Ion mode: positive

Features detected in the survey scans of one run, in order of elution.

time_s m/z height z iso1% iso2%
874 286.912 1.9e1 - - -
874 165.989 1.8e1 - - -
874 543.215 1.4e1 - - -
874 117.955 8.5e0 - - -
875 271.100 1.3e1 - - -
875 140.954 8.4e0 - - -
875 174.992 3.0e0 - - -
875 338.355 1.2e1 - - -
876 256.264 3.0e1 - - -
876 302.982 1.5e1 - - -
876 183.964 1.1e1 - - -
876 245.881 3.0e1 1 27 -
876 145.960 2.7e1 - - -
876 101.510 1.2e1 - - -
876 102.126 9.4e0 - - -
876 478.441 5.9e0 - - -
877 610.625 8.1e0 - - -
877 630.610 8.1e0 - - -
877 539.203 3.7e1 - - -
877 584.482 8.1e0 - - -
877 187.987 5.1e0 - - -
878 271.096 1.3e1 - - -
878 114.018 1.0e1 - - -
878 552.559 9.5e0 - - -
878 285.922 9.1e0 - - -
878 482.468 8.1e0 - - -
878 422.359 5.5e0 - - -
878 110.518 5.1e0 - - -
878 158.969 2.2e1 - - -
878 224.999 1.1e1 - - -
878 137.964 7.1e0 - - -
879 185.984 5.1e0 - - -
879 100.277 3.0e0 - - -
879 223.993 3.6e1 - - -
879 115.964 2.3e1 - - -
879 101.008 1.2e1 - - -
879 117.964 1.0e1 - - -
879 103.962 6.1e0 - - -
879 128.961 5.1e0 - - -
880 256.261 2.3e1 - - -
880 113.964 1.8e1 - - -
880 539.191 3.5e1 - - -
880 314.276 1.4e1 - - -
880 100.955 1.0e1 - - -
880 540.540 1.0e1 - - -
881 286.909 1.6e1 - - -
881 167.984 6.6e0 - - -
881 138.979 1.6e1 - - -
881 639.129 1.1e1 - - -
881 641.118 6.8e0 - - -
881 663.493 6.1e0 - - -
881 682.371 6.1e0 - - -
882 536.514 1.3e1 - - -
882 592.598 1.2e1 - - -
882 642.543 7.1e0 - - -
882 102.129 1.2e1 - - -
882 634.642 1.1e1 - - -
882 213.887 9.1e0 - - -
882 109.520 7.1e0 - - -
883 290.619 1.1e1 - - -
883 187.985 7.1e0 - - -
883 746.569 6.1e0 - - -
883 144.980 1.7e1 - - -
883 488.442 5.1e0 - - -
884 101.073 2.5e1 - - -
884 158.970 2.3e1 - - -
884 286.903 2.1e1 - - -
884 494.462 1.2e1 - - -
884 156.996 1.1e1 - - -
884 927.234 7.1e0 - - -
884 304.959 6.1e0 - - -
884 163.988 5.1e0 - - -
884 113.961 1.2e1 - - -
884 562.539 7.9e0 - - -
885 578.557 1.2e1 - - -
885 551.522 6.1e0 - - -
885 565.536 6.1e0 - - -
885 688.655 3.0e0 - - -
886 505.256 4.0e1 - - -
886 142.991 2.6e1 - - -
886 125.982 6.1e0 - - -
886 539.193 3.7e1 - - -
886 113.970 1.6e1 - - -
886 622.635 1.2e1 - - -
886 685.106 8.7e0 - - -
886 246.861 4.8e0 - - -
886 113.521 4.1e0 - - -
887 112.967 9.1e0 - - -
887 144.989 2.1e1 - - -
887 270.096 2.0e1 - - -
887 534.511 1.4e1 - - -
887 506.475 1.2e1 - - -
887 478.432 9.1e0 - - -
887 111.980 7.5e0 - - -
887 487.355 6.1e0 - - -
887 600.548 5.1e0 - - -
888 512.534 1.2e1 - - -
888 302.978 1.1e1 - - -
888 648.674 8.1e0 - - -
889 313.272 3.2e1 - - -
889 507.275 1.8e1 - - -
889 101.009 1.5e1 - - -
889 338.350 1.4e1 - - -
889 576.568 7.1e0 - - -
889 241.891 2.5e1 - - -
889 144.982 2.3e1 - - -
889 270.102 1.8e1 - - -
889 156.991 1.2e1 - - -
889 524.519 1.2e1 - - -
890 492.463 1.2e1 - - -
890 102.130 9.1e0 - - -
890 113.017 3.8e1 - - -
890 541.202 2.9e1 - - -
890 466.271 1.8e1 - - -
890 483.272 1.2e1 - - -
891 102.133 1.3e1 - - -
891 526.539 1.0e1 - - -
891 179.998 4.1e0 - - -
891 580.578 1.1e1 - - -
891 124.963 7.1e0 - - -
892 286.906 3.1e1 - - -
892 520.485 1.6e1 - - -
893 646.629 9.1e0 - - -
893 113.962 2.0e1 - - -
893 100.964 1.3e1 - - -
893 302.968 9.1e0 - - -
893 101.970 7.1e0 - - -
895 522.502 1.8e1 - - -
895 548.527 1.7e1 - - -
895 546.522 1.2e1 - - -
895 453.790 2.1e1 - - -
895 247.875 8.1e0 - - -
896 102.126 1.6e1 - - -
896 138.978 1.5e1 - - -
896 100.959 1.2e1 - - -
896 574.565 1.0e1 - - -
896 271.099 9.1e0 - - -
896 286.912 2.4e1 - - -
897 480.455 2.3e1 - - -
897 592.576 1.5e1 - - -
897 578.216 5.1e0 - - -
897 566.561 1.5e1 - - -
897 538.527 1.3e1 - - -
897 516.461 8.1e0 - - -
898 117.963 2.3e1 - - -
898 485.285 6.1e0 - - -
898 113.519 1.7e1 - - -
898 101.963 1.0e1 - - -
898 110.522 7.1e0 - - -
898 607.594 5.6e0 - - -
899 534.494 1.8e1 - - -
899 506.470 1.7e1 - - -
899 510.513 1.6e1 - - -
899 622.645 1.2e1 - - -
899 102.507 1.2e1 - - -
899 648.646 1.1e1 - - -
899 632.600 1.0e1 - - -
899 111.466 6.1e0 - - -
899 105.957 4.1e0 - - -
899 142.991 2.8e1 - - -
899 556.465 5.1e0 - - -
900 138.978 2.5e1 - - -
901 313.272 3.1e1 - - -
901 244.891 2.7e1 - - -
901 520.497 1.8e1 - - -
901 624.646 1.4e1 - - -
901 659.648 5.3e0 - - -
901 185.991 1.5e1 - - -
901 180.974 8.5e0 - - -
901 300.890 8.1e0 - - -
902 154.968 1.7e1 - - -
902 157.086 5.1e0 - - -
902 125.975 1.1e1 - - -
903 354.937 1.3e1 - - -
903 213.892 6.2e0 - - -
903 178.996 1.3e1 - - -
903 547.498 9.1e0 - - -
903 638.324 8.1e0 - - -
903 422.369 7.1e0 - - -
904 138.982 3.6e1 - - -
904 117.962 2.0e1 - - -
904 295.901 1.3e1 - - -
904 136.023 1.1e1 - - -
904 247.877 8.1e0 - - -
904 451.784 8.1e0 - - -
904 109.023 5.1e0 - - -
904 453.787 3.6e1 - - -
904 163.997 1.0e1 - - -
905 256.920 2.5e1 - - -
905 524.529 2.0e1 - - -
905 660.638 1.5e1 - - -
905 147.947 1.4e1 - - -
905 684.653 6.5e0 - - -
905 338.345 2.5e1 - - -
905 536.527 2.2e1 - - -
905 389.827 1.4e1 - - -
905 575.534 1.1e1 - - -
905 650.632 1.0e1 - - -
906 100.960 2.7e1 - - -
906 538.550 1.7e1 - - -
